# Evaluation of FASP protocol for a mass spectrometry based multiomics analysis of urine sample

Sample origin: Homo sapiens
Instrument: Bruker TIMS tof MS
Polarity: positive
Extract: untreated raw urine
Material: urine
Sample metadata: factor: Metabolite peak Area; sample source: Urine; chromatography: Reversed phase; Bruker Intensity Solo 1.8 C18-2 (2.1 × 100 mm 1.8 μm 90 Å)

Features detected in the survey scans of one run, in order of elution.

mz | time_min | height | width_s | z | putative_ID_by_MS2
58.064 | 3.19 | 1.0e4 | 2 | - |
288.115 | 3.23 | 9.9e3 | 26 | 1 | C11H18N3O6+
274.099 | 3.25 | 1.1e4 | 47 | - | C14H16N3OS+
240.105 | 3.31 | 1.8e4 | 12 | - |
256.089 | 3.37 | 1.1e4 | 17 | - |
322.072 | 3.44 | 3.3e4 | 22 | 1 | C11H16NO10+
304.062 | 3.44 | 1.7e4 | 21 | 1 |
286.051 | 3.44 | 1.1e4 | 21 | 1 |
276.067 | 3.44 | 1.0e4 | 20 | - |
344.053 | 3.46 | 1.3e4 | 24 | 1 | C11H15NNaO10+
300.151 | 3.54 | 3.8e4 | 12 | 1 | C13H22N3O5+
324.066 | 3.57 | 1.2e4 | 27 | 1 |
185.064 | 3.62 | 9.7e3 | 20 | - |
241.151 | 3.63 | 4.5e4 | 105 | 1 | C12H21N2O3+
358.155 | 3.64 | 2.3e4 | 21 | - |
218.135 | 3.81 | 2.9e4 | 15 | 1 |
245.157 | 4.23 | 2.1e4 | 18 | 1 | C10H21N4O3+
174.121 | 4.24 | 9.9e3 | 20 | 1 | C7H16N3O2+
262.034 | 4.42 | 5.5e4 | 33 | 1 |
216.029 | 4.42 | 2.7e4 | 29 | - |
276.140 | 4.43 | 1.1e5 | 8 | 1 |
221.089 | 4.43 | 2.1e4 | 10 | 1 | C11H13N2O3+
203.078 | 4.44 | 1.7e4 | 10 | 1 |
300.103 | 4.51 | 6.0e4 | 7 | 1 | C13H18NO7+
260.145 | 4.51 | 5.2e4 | 7 | 1 |
222.076 | 4.53 | 1.5e4 | 6 | 1 |
321.077 | 4.57 | 1.2e4 | 16 | 1 |
230.155 | 4.58 | 2.2e4 | 12 | 1 |
268.100 | 4.59 | 6.1e4 | 5 | 1 |
136.060 | 4.59 | 1.8e4 | 5 | 1 |
271.088 | 4.63 | 1.1e4 | 6 | 1 |
315.173 | 4.65 | 1.5e4 | 5 | 1 |
262.161 | 4.66 | 1.4e5 | 6 | 1 |
145.047 | 4.69 | 2.7e4 | 13 | 1 |
343.058 | 4.69 | 1.8e4 | 7 | 1 |
286.124 | 4.70 | 2.0e5 | 5 | 1 |
70.064 | 4.71 | 2.2e4 | 7 | 1 |
252.105 | 4.71 | 1.0e4 | 5 | - |
153.063 | 4.72 | 4.2e4 | 6 | 1 | C7H8N2O2 [M+H]+
239.097 | 4.72 | 3.6e4 | 6 | 1 |
